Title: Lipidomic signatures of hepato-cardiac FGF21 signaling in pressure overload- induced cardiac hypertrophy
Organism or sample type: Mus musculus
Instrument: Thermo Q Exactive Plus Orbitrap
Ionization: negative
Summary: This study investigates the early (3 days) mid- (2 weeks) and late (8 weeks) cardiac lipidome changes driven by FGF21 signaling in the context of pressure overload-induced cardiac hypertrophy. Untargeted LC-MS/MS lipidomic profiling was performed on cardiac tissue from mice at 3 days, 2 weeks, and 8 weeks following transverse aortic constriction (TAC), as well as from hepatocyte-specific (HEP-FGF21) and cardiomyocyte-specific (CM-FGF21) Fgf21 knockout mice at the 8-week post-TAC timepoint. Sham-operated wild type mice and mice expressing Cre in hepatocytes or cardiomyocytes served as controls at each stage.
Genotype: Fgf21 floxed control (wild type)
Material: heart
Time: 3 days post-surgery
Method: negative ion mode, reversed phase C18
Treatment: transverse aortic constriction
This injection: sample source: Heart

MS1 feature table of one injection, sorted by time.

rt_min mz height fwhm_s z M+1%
7.10 201.858 8.4e4 13 - -
7.10 385.012 7.2e4 7 - -
7.10 257.005 7.2e4 11 - -
7.10 689.062 7.1e4 5 - -
7.10 673.051 6.7e4 6 - -
7.11 580.495 2.0e5 5 1 38
7.11 818.535 1.9e5 18 - -
7.11 395.015 1.1e5 6 - -
7.11 627.029 8.8e4 5 - -
7.11 659.036 8.3e4 11 - -
7.11 539.035 8.1e4 11 - -
7.11 173.081 7.8e4 8 - -
7.11 393.020 7.6e4 8 - -
7.11 433.048 7.6e4 5 - -
7.11 435.008 6.2e4 3 - -
7.12 205.009 9.3e4 8 - -
7.12 429.037 9.3e4 6 - -
7.12 483.009 9.3e4 8 - -
7.12 421.012 8.4e4 10 - -
7.12 585.057 7.0e4 8 - -
7.12 240.990 6.7e4 8 - -
7.13 281.006 1.1e5 5 - -
7.13 187.096 9.0e4 9 - -
7.13 214.993 7.6e4 12 - -
7.13 673.032 7.2e4 10 - -
7.13 336.993 6.2e4 7 - -
7.14 936.455 2.4e5 11 - -
7.14 431.016 9.7e4 23 - -
7.14 593.044 8.1e4 11 - -
7.14 639.029 7.5e4 8 - -
7.14 623.054 7.3e4 11 - -
7.14 617.063 6.8e4 8 - -
7.16 773.533 2.5e5 7 - -
7.16 745.568 9.0e4 4 - -
7.16 300.992 8.1e4 11 - -
7.16 515.015 7.0e4 10 - -
7.16 196.985 6.5e4 9 - -
7.16 635.053 6.3e4 8 - -
7.17 381.020 1.3e5 8 - -
7.17 587.036 1.0e5 12 - -
7.17 575.035 6.9e4 10 - -
7.18 707.053 8.7e4 8 - -
7.18 252.994 8.4e4 9 - -
7.18 551.034 8.1e4 52 - -
7.19 856.511 1.6e5 13 - -
7.19 939.458 1.3e5 10 - -
7.19 545.025 1.2e5 8 - -
7.19 503.016 1.1e5 13 - -
7.19 575.016 8.4e4 12 - -
7.19 744.564 8.2e4 10 - -
7.19 627.047 7.5e4 15 - -
7.19 489.038 7.4e4 23 - -
7.19 321.018 7.3e4 32 - -
7.19 743.529 7.1e4 6 - -
7.19 717.058 7.1e4 6 - -
7.20 367.004 1.3e5 29 - -
7.20 611.034 1.2e5 24 - -
7.20 517.031 1.1e5 8 - -
7.20 467.034 7.5e4 39 - -
7.20 473.006 6.8e4 4 - -
7.20 521.025 6.4e4 14 - -
7.20 493.050 6.3e4 6 - -
7.20 493.013 6.2e4 13 - -
7.20 236.999 6.0e4 13 - -
7.20 787.794 5.9e4 9 - -
7.21 812.536 2.1e5 16 - -
7.21 793.538 1.4e5 5 - -
7.21 267.010 1.2e5 6 - -
7.21 577.032 1.1e5 17 - -
7.21 358.996 1.0e5 19 - -
7.21 401.006 9.6e4 8 - -
7.21 198.941 9.2e4 34 - -
7.21 171.019 6.4e4 18 - -
7.21 517.011 6.4e4 22 - -
7.21 605.027 6.1e4 6 - -
7.21 533.006 6.1e4 26 - -
7.22 775.542 1.4e5 7 - -
7.22 982.497 1.1e5 9 - -
7.22 427.021 8.6e4 8 - -
7.22 509.044 8.3e4 11 - -
7.22 234.983 8.1e4 10 - -
7.22 653.045 7.5e4 27 - -
7.22 471.009 7.1e4 15 - -
7.22 683.055 6.6e4 5 - -
7.22 523.040 6.4e4 10 - -
7.22 603.030 6.3e4 11 - -
7.24 447.028 1.2e5 34 - -
7.24 824.538 1.1e5 5 - -
7.24 230.988 8.7e4 13 - -
7.24 613.014 7.1e4 7 - -
7.24 573.019 6.9e4 9 - -
7.24 316.987 6.7e4 7 - -
7.24 695.053 6.5e4 5 - -
7.25 647.053 9.0e4 22 - -
7.25 194.923 8.4e4 31 - -
7.25 589.032 8.0e4 46 - -
7.25 331.003 7.4e4 15 - -
7.25 180.991 7.4e4 5 - -
7.25 260.999 7.2e4 10 - -
7.25 725.044 7.2e4 11 - -
7.25 830.442 7.1e4 4 - -
7.25 239.014 6.7e4 16 - -
7.25 599.035 6.1e4 41 - -
7.26 983.495 1.5e5 10 1 82
7.26 609.038 8.6e4 9 - -
7.26 595.023 6.8e4 13 - -
7.26 187.941 6.3e4 7 - -
7.26 607.023 6.1e4 30 - -
7.26 236.979 5.9e4 13 - -
7.27 262.995 1.1e5 41 - -
7.27 215.013 8.3e4 41 - -
7.27 295.001 8.1e4 35 - -
7.28 240.990 8.1e4 53 - -
7.28 525.020 7.2e4 10 - -
7.29 951.490 2.2e5 12 1 71
7.29 948.543 1.8e5 7 1 60
7.29 561.037 1.1e5 81 - -
7.29 369.036 9.0e4 39 - -
7.29 527.015 8.8e4 35 - -
7.29 391.003 7.9e4 40 - -
7.29 744.546 7.0e4 6 - -
7.29 279.006 6.5e4 37 - -
7.31 497.025 1.2e5 39 - -
7.31 229.009 1.1e5 42 - -
7.31 162.998 9.4e4 37 - -
7.31 201.940 9.0e4 38 - -
7.31 257.005 8.2e4 15 - -
7.31 593.044 8.1e4 48 - -
7.31 902.554 7.6e4 8 - -
7.31 766.540 7.4e4 6 - -
7.31 613.031 7.3e4 15 - -
7.31 939.458 7.2e4 9 - -
7.31 621.038 7.0e4 38 - -
7.31 298.996 6.6e4 92 - -
7.31 219.004 6.3e4 15 - -
7.32 916.539 2.0e5 10 - -
7.32 870.548 1.2e5 8 1 70
7.32 501.036 9.3e4 71 - -
7.32 248.999 9.0e4 47 - -
7.32 403.022 8.6e4 36 - -
7.32 399.027 7.7e4 15 - -
7.32 315.008 7.7e4 37 - -
7.32 253.010 7.5e4 34 - -
7.32 743.035 6.0e4 8 - -
7.32 950.492 1.6e5 11 - -
7.32 182.986 8.8e4 32 - -
7.32 190.993 8.7e4 18 - -
7.32 336.993 8.4e4 35 - -
7.32 661.032 7.5e4 37 - -
7.32 447.009 7.3e4 19 - -
7.32 224.998 7.0e4 7 - -
7.32 252.990 6.9e4 32 - -
7.32 327.008 6.7e4 11 - -
7.32 493.050 6.5e4 35 - -
7.32 605.044 6.5e4 17 - -
7.33 433.012 1.0e5 9 - -
7.33 445.012 8.1e4 40 - -
7.33 633.037 8.1e4 35 - -
7.33 483.009 7.6e4 38 - -
7.33 573.037 7.3e4 23 - -
7.33 819.553 7.0e4 7 - -
7.33 483.046 7.0e4 37 - -
7.33 230.987 6.9e4 8 - -
7.33 651.028 6.3e4 33 - -
7.33 696.498 5.9e4 5 - -
7.35 220.887 1.4e5 5 - -
7.35 212.997 1.3e5 16 - -
7.35 421.012 7.4e4 4 - -
7.35 477.018 7.3e4 26 - -
7.35 255.026 7.1e4 28 - -
7.35 431.033 6.6e4 6 - -
7.35 729.057 6.0e4 10 - -
7.36 152.996 1.4e5 34 - -
7.36 226.994 1.4e5 34 - -
7.36 601.031 8.8e4 62 - -
7.36 491.034 7.5e4 28 - -
7.36 216.992 7.2e4 32 - -
7.36 515.052 6.5e4 28 - -
7.36 719.054 6.2e4 7 - -
7.37 461.043 6.9e4 29 - -
7.37 481.030 6.4e4 32 - -
7.38 187.977 1.3e5 25 - -
7.38 688.493 9.5e4 10 - -
7.38 615.046 8.7e4 42 - -
7.38 595.040 6.7e4 15 - -
7.40 708.498 8.9e4 12 - -
7.40 281.006 8.4e4 31 - -
7.40 451.003 7.9e4 37 - -
7.40 180.991 7.5e4 33 - -
7.40 207.004 7.1e4 38 - -
7.40 597.055 6.8e4 39 - -
7.40 511.021 6.7e4 22 - -
7.40 625.031 6.2e4 8 - -
7.41 308.998 1.2e5 6 - -
7.41 535.022 8.7e4 29 - -
7.41 247.020 7.9e4 39 - -
7.41 315.028 7.6e4 31 - -
7.41 224.998 6.9e4 25 - -
7.41 409.031 6.7e4 36 - -
7.41 348.993 6.5e4 8 - -
7.41 673.051 6.4e4 8 - -
7.41 269.005 6.2e4 27 - -
7.41 567.028 6.1e4 6 - -
7.41 501.000 6.0e4 12 - -
7.41 733.052 6.0e4 7 - -
7.42 206.988 9.5e4 52 - -
7.42 768.541 8.0e4 7 - -
7.42 365.005 7.5e4 25 - -
7.42 359.014 7.1e4 28 - -
7.42 403.002 6.7e4 8 - -
7.42 217.009 6.6e4 36 - -
7.42 266.990 6.4e4 9 - -
7.42 377.006 6.1e4 24 - -
7.43 230.988 8.4e4 8 - -
7.43 307.002 7.3e4 36 - -
7.43 164.996 7.2e4 43 - -
7.43 609.038 7.1e4 15 - -
7.43 231.008 6.4e4 28 - -
7.44 245.004 9.4e4 9 - -
7.44 397.031 8.3e4 22 - -
7.44 473.005 8.3e4 32 - -
7.44 340.860 8.1e4 25 - -
7.44 183.006 7.9e4 37 - -
7.45 337.030 1.3e5 29 - -
7.45 822.567 9.1e4 7 1 68
7.45 529.031 8.7e4 37 - -
7.45 174.998 8.1e4 27 - -
7.45 185.002 8.1e4 36 - -
7.45 643.041 7.3e4 54 - -
7.45 838.552 7.2e4 17 - -
7.45 569.024 7.1e4 33 - -
7.45 575.053 7.0e4 40 - -
7.45 303.008 6.5e4 32 - -
7.45 377.025 6.4e4 33 - -
7.45 463.039 6.1e4 8 - -
7.46 405.017 1.3e5 22 - -
7.46 395.015 9.4e4 31 - -
7.47 977.507 2.2e5 14 - -
7.47 874.561 7.1e4 8 - -
7.47 475.022 6.1e4 44 - -
7.47 335.034 6.0e4 4 - -
7.48 355.020 1.6e5 37 - -
7.48 206.972 7.8e4 30 - -
7.48 509.024 7.7e4 40 - -
7.48 173.002 7.3e4 47 - -
7.48 227.013 6.4e4 26 - -
7.48 260.999 6.1e4 19 - -
7.49 533.042 1.0e5 5 - -
7.49 886.440 1.0e5 9 - -
7.49 499.021 8.3e4 14 - -
7.49 245.004 7.8e4 5 - -
7.49 537.018 7.8e4 37 - -
7.49 433.048 6.9e4 33 - -
7.49 845.566 6.2e4 9 - -
7.49 236.995 6.2e4 15 - -
7.50 768.556 1.6e5 12 1 57
7.50 173.925 1.5e5 22 - -
7.50 387.027 1.4e5 32 - -
7.50 976.508 1.4e5 13 - -
7.50 896.565 1.0e5 13 - -
7.50 223.019 9.5e4 29 - -
7.50 401.043 8.7e4 35 - -
7.50 305.003 6.9e4 19 - -
7.50 435.028 6.9e4 24 - -
7.50 431.033 6.6e4 13 - -
7.50 541.031 6.6e4 44 - -
7.50 557.062 6.6e4 3 - -
7.50 707.054 6.3e4 25 - -
7.50 375.009 6.1e4 17 - -
7.51 942.554 1.5e5 11 1 65
7.51 581.044 6.5e4 25 - -
7.51 274.996 6.4e4 36 - -
7.51 347.034 6.3e4 15 - -
7.51 639.066 6.2e4 19 - -
7.52 978.508 1.5e5 14 1 51
7.52 385.012 7.5e4 23 - -
7.52 389.006 7.1e4 45 - -
7.52 256.985 7.1e4 21 - -
7.52 461.006 6.4e4 5 - -
7.52 232.984 6.2e4 14 - -
7.54 365.025 8.6e4 36 - -
7.54 301.012 8.4e4 38 - -
7.54 449.024 8.0e4 44 - -
7.54 220.984 7.7e4 38 - -
7.54 720.498 7.0e4 10 - -
7.54 549.018 6.3e4 33 - -
7.55 369.000 9.4e4 31 - -
7.55 655.041 6.3e4 22 - -
7.56 224.995 8.0e4 31 - -
7.56 187.106 7.4e4 38 - -
7.56 819.538 7.2e4 16 - -
7.56 221.004 7.1e4 31 - -
7.56 164.894 6.6e4 25 - -
7.56 271.001 6.0e4 35 - -
7.57 305.023 1.1e5 42 - -
7.57 339.009 1.0e5 36 - -
7.57 451.039 9.7e4 56 - -
7.57 635.054 7.6e4 17 - -
7.58 204.989 7.5e4 40 - -
7.58 639.029 7.5e4 21 - -
7.58 513.036 6.0e4 19 - -
7.59 284.997 7.4e4 35 - -
7.59 637.050 6.0e4 23 - -
7.60 890.593 2.2e5 11 1 58
7.60 259.001 1.7e5 34 - -
7.60 373.011 1.4e5 45 - -
7.60 212.997 1.0e5 6 - -
7.60 192.988 9.7e4 42 - -
7.60 367.021 8.1e4 32 - -
7.60 505.012 7.3e4 52 - -
7.60 257.005 7.2e4 23 - -
7.60 515.015 6.9e4 41 - -
7.60 249.978 6.1e4 11 - -
7.60 287.013 5.9e4 28 - -
7.61 342.856 2.0e5 25 - -
7.61 341.858 1.7e5 24 - -
7.61 283.001 1.1e5 41 - -
7.61 245.004 9.0e4 11 - -
7.61 413.006 7.8e4 36 - -
7.61 289.012 7.3e4 42 - -
7.61 363.010 6.6e4 32 - -
7.61 239.014 6.1e4 19 - -
7.63 787.534 2.5e5 19 - -
7.63 984.513 1.4e5 10 - -
7.63 197.002 1.2e5 9 - -
7.63 200.118 1.2e5 52 - -
7.63 238.994 7.4e4 38 - -
7.63 332.998 7.3e4 34 - -
7.63 343.853 6.9e4 8 - -
7.63 517.031 6.1e4 30 - -
7.64 985.512 1.8e5 10 1 73
7.64 291.007 1.3e5 36 - -
7.64 194.988 7.3e4 40 - -
7.64 347.014 7.2e4 30 - -
7.64 904.569 6.6e4 8 - -
7.64 379.021 6.4e4 14 - -
7.65 273.017 1.2e5 37 - -
7.65 950.559 1.0e5 9 1 67
7.65 381.020 6.8e4 7 - -
7.67 241.010 1.6e5 40 - -
7.67 385.012 6.7e4 31 - -
7.67 199.001 6.0e4 20 - -
7.68 321.018 8.6e4 24 - -
7.69 903.424 9.2e4 6 - -
7.69 353.005 8.5e4 34 - -
7.69 335.014 7.9e4 35 - -
7.69 758.514 6.6e4 11 - -
7.70 912.456 1.7e5 9 - -
7.70 485.025 7.9e4 21 - -
7.70 399.027 6.6e4 33 - -
7.71 832.513 1.3e5 9 1 42
7.73 411.010 7.5e4 40 - -
7.73 587.035 7.4e4 22 - -
7.73 703.042 6.6e4 25 - -
7.73 742.541 6.5e4 11 - -
7.73 525.019 6.4e4 23 - -
7.73 255.006 6.4e4 40 - -
7.73 563.034 6.4e4 44 - -
7.73 348.993 6.3e4 10 - -
7.73 841.580 6.2e4 7 - -
7.74 317.007 6.6e4 18 - -
7.74 435.008 6.5e4 31 - -
7.74 266.990 6.3e4 14 - -
7.74 331.003 6.2e4 26 - -
7.74 449.007 5.9e4 31 - -
7.75 212.910 1.9e5 8 - -
7.75 911.567 1.1e5 9 - -
7.75 455.014 1.0e5 25 - -
7.75 499.021 6.6e4 8 - -
7.75 313.012 6.5e4 36 - -
7.75 613.051 6.0e4 19 - -
7.75 575.035 6.0e4 9 - -
7.76 840.577 1.0e5 13 - -
7.76 609.038 6.5e4 10 - -
7.77 559.022 6.7e4 8 - -
7.78 787.598 1.5e5 10 1 52
7.78 247.000 1.4e5 54 - -
7.78 782.535 7.8e4 7 - -
7.78 543.047 7.8e4 42 - -
7.78 344.998 6.4e4 9 - -
7.78 244.985 6.2e4 35 - -
7.79 863.437 1.1e5 10 - -
7.79 866.455 9.0e4 10 - -
7.79 885.414 8.7e4 6 - -
7.79 245.004 7.7e4 4 - -
7.79 629.025 6.9e4 10 - -
7.79 1044.373 6.5e4 5 - -
7.81 171.006 6.1e4 10 - -
7.82 445.032 7.8e4 33 - -
7.82 691.042 6.3e4 12 - -
7.82 417.001 5.9e4 6 - -
7.83 890.465 1.1e5 7 1 60
7.83 583.040 8.2e4 40 - -
7.83 657.057 7.3e4 35 - -
7.83 413.026 7.2e4 21 - -
7.83 481.333 6.5e4 21 - -
7.83 619.041 6.3e4 5 - -
7.83 329.004 5.9e4 7 - -
7.84 897.447 1.9e5 14 - -
7.84 736.552 9.3e4 8 - -
